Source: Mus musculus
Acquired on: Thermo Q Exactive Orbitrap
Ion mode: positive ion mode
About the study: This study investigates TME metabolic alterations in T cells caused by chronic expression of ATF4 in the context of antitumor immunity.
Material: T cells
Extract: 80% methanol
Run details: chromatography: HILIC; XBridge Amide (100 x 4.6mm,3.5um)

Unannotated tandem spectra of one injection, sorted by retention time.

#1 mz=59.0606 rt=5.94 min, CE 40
50-100% | 54.575

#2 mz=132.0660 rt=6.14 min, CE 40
50-100% | 86.096
0-15% | 69.070; 79.233

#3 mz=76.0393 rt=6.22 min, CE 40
50-100% | 58.066
15-50% | 54.803; 70.591

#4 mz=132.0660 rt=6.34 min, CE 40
50-100% | 86.096
0-15% | 65.249; 69.070; 75.649; 82.429; 96.448; 115.266; 129.737

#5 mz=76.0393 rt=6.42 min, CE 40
50-100% | 58.065
15-50% | 70.807; 72.186; 76.039

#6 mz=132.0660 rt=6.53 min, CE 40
50-100% | 86.096
0-15% | 69.070; 91.115

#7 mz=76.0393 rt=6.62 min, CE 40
50-100% | 58.065
15-50% | 54.881; 76.039

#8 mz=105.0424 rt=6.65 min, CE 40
50-100% | 60.045
0-15% | 59.085; 88.039; 89.042

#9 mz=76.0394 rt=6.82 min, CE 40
50-100% | 58.065
15-50% | 67.102; 76.039

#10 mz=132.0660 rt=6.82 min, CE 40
50-100% | 86.096
0-15% | 69.070; 115.868

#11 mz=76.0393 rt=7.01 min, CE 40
50-100% | 58.066
15-50% | 52.649; 58.068; 68.736; 70.321; 73.311; 76.039

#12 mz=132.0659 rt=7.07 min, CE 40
50-100% | 86.096
0-15% | 69.070

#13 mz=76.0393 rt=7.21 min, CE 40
50-100% | 58.065
15-50% | 66.223; 67.345; 76.039
0-15% | 50.263; 59.463

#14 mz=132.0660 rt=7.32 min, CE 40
50-100% | 86.096
0-15% | 69.070; 85.480

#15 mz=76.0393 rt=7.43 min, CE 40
50-100% | 58.065
15-50% | 58.513; 76.040
0-15% | 53.975

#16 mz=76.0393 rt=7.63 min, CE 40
50-100% | 58.065
0-15% | 64.545; 71.251; 76.039

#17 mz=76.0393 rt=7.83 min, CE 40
50-100% | 58.065
15-50% | 76.039
0-15% | 52.261; 56.086; 61.857; 62.140; 62.342; 64.195; 66.531

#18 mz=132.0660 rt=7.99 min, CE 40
50-100% | 86.096
0-15% | 55.165; 64.536; 69.070; 84.515

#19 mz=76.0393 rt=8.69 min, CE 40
50-100% | 58.065
0-15% | 61.085; 61.166; 69.361; 74.133; 76.039

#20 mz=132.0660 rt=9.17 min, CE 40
50-100% | 86.096
0-15% | 63.698; 65.494; 69.070; 94.701

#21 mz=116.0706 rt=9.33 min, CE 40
50-100% | 70.065
15-50% | 116.071

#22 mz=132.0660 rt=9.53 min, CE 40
50-100% | 86.096
0-15% | 69.070; 127.111

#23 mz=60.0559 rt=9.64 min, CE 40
50-100% | 60.045; 60.056
15-50% | 59.061
0-15% | 60.081

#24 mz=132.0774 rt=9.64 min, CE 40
50-100% | 86.096
0-15% | 68.050; 69.070; 76.968; 86.060; 103.136

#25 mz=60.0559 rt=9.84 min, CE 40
50-100% | 60.056
15-50% | 60.045
0-15% | 59.061; 60.081

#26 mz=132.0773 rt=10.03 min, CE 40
50-100% | 86.096
0-15% | 69.070; 86.060; 90.055; 132.076

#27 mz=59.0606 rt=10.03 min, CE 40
50-100% | 59.061
0-15% | 57.169

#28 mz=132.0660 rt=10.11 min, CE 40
50-100% | 86.096
0-15% | 69.070; 106.926

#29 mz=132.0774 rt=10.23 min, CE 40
50-100% | 86.096
0-15% | 69.070

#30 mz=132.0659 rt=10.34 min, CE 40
50-100% | 86.096
0-15% | 69.070; 124.026; 125.155

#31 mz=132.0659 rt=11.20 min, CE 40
50-100% | 86.096
0-15% | 69.070

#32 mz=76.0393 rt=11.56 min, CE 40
50-100% | 58.065
15-50% | 76.039

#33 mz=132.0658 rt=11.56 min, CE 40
50-100% | 86.096
0-15% | 69.070

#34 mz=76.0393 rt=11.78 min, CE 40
50-100% | 58.065
0-15% | 50.173

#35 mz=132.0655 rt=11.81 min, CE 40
50-100% | 86.096
0-15% | 69.070

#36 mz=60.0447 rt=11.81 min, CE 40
50-100% | 52.436; 55.048; 60.045

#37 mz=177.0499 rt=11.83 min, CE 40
50-100% | 135.003; 136.062
15-50% | 118.065; 136.006; 136.076

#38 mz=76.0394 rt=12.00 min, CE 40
50-100% | 53.472; 55.899; 58.065; 72.328; 74.486

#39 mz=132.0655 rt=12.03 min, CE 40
50-100% | 86.096
0-15% | 69.070

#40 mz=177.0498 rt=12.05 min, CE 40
50-100% | 112.119; 118.066; 135.003; 136.006; 136.062; 152.152; 177.049

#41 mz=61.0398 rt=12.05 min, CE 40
50-100% | 61.040
15-50% | 56.586
0-15% | 59.261

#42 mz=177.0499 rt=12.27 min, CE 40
50-100% | 135.002; 136.007
15-50% | 134.099; 136.062; 160.076; 166.095

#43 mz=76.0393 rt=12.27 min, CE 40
50-100% | 51.304; 58.065; 60.250; 63.000; 70.396

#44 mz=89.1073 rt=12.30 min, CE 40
50-100% | 72.081

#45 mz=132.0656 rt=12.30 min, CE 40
50-100% | 86.096
0-15% | 69.070

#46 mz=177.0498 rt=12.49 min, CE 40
50-100% | 135.003; 136.062
15-50% | 104.893; 136.007

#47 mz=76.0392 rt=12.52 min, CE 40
50-100% | 51.681; 57.259; 65.817

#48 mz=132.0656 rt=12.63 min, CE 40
50-100% | 86.096
0-15% | 69.070

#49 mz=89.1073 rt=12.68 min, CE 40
50-100% | 72.081

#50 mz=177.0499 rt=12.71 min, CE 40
50-100% | 118.065; 136.061; 160.076

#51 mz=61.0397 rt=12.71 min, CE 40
50-100% | 61.040
0-15% | 54.681

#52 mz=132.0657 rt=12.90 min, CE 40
50-100% | 86.096
0-15% | 69.070

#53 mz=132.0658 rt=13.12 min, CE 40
50-100% | 86.096
0-15% | 69.070; 93.857

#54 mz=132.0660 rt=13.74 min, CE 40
50-100% | 86.096
0-15% | 69.070

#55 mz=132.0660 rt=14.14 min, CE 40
50-100% | 86.096
0-15% | 69.070; 85.024; 104.111; 125.981

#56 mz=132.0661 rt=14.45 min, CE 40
50-100% | 86.096
0-15% | 69.070

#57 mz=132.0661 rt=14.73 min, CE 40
50-100% | 86.096
0-15% | 69.070; 79.013

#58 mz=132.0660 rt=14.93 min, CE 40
50-100% | 86.096
0-15% | 69.070

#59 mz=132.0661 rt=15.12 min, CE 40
50-100% | 86.096
0-15% | 69.070; 76.890

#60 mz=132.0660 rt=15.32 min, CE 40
50-100% | 86.096
0-15% | 69.070

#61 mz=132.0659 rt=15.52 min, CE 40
50-100% | 86.096
0-15% | 69.070; 115.754

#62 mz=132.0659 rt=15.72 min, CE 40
50-100% | 86.096
0-15% | 69.070

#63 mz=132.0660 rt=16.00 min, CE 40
50-100% | 86.096
0-15% | 69.070; 103.899; 126.938

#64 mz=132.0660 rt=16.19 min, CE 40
50-100% | 86.096
0-15% | 69.070

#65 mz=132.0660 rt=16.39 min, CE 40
50-100% | 86.096
0-15% | 69.070

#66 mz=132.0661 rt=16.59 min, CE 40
50-100% | 86.096
0-15% | 67.962; 69.070; 86.012; 110.103; 128.830

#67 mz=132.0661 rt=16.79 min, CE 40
50-100% | 86.096
0-15% | 69.070

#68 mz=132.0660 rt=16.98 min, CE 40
50-100% | 86.096
0-15% | 69.070

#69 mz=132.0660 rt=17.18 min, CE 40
50-100% | 86.096
0-15% | 69.070; 72.925; 105.941

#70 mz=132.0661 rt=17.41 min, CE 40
50-100% | 86.096
0-15% | 69.070

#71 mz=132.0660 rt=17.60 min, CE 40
50-100% | 86.096
0-15% | 69.070; 86.942

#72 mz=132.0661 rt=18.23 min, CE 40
50-100% | 86.096
0-15% | 69.070

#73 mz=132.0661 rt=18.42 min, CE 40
50-100% | 86.096
0-15% | 69.070

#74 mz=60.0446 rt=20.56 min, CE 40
50-100% | 53.398

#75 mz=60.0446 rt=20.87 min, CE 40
50-100% | 52.293; 53.515; 56.485

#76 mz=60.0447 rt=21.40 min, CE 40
50-100% | 53.717

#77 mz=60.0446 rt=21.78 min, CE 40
50-100% | 51.008; 54.205; 55.855; 57.817

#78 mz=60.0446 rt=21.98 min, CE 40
50-100% | 50.113; 50.857

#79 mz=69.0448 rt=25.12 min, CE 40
50-100% | 69.045

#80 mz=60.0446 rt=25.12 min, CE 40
50-100% | 60.045; 60.081
0-15% | 59.061

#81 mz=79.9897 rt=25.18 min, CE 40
50-100% | 52.802; 54.615; 57.772; 68.072; 70.828

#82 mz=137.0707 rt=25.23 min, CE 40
50-100% | 137.071
15-50% | 56.524

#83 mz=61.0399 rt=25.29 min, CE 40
50-100% | 51.440

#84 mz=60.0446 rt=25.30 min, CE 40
50-100% | 60.045
0-15% | 51.190

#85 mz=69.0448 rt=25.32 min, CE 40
50-100% | 69.045

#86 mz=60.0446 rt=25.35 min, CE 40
50-100% | 58.859; 59.775

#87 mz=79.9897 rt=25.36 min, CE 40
50-100% | 55.747; 66.303

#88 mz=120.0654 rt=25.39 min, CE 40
50-100% | 52.018; 79.029
15-50% | 56.050; 58.065; 73.018; 74.060; 104.033

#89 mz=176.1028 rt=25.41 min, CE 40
50-100% | 93.335; 98.701; 105.066; 118.256; 141.563; 171.034

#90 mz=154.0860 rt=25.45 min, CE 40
50-100% | 70.065; 95.060; 154.086
15-50% | 53.026; 136.076

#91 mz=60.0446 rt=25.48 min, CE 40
50-100% | 59.061; 60.045
15-50% | 60.056; 60.064; 60.081
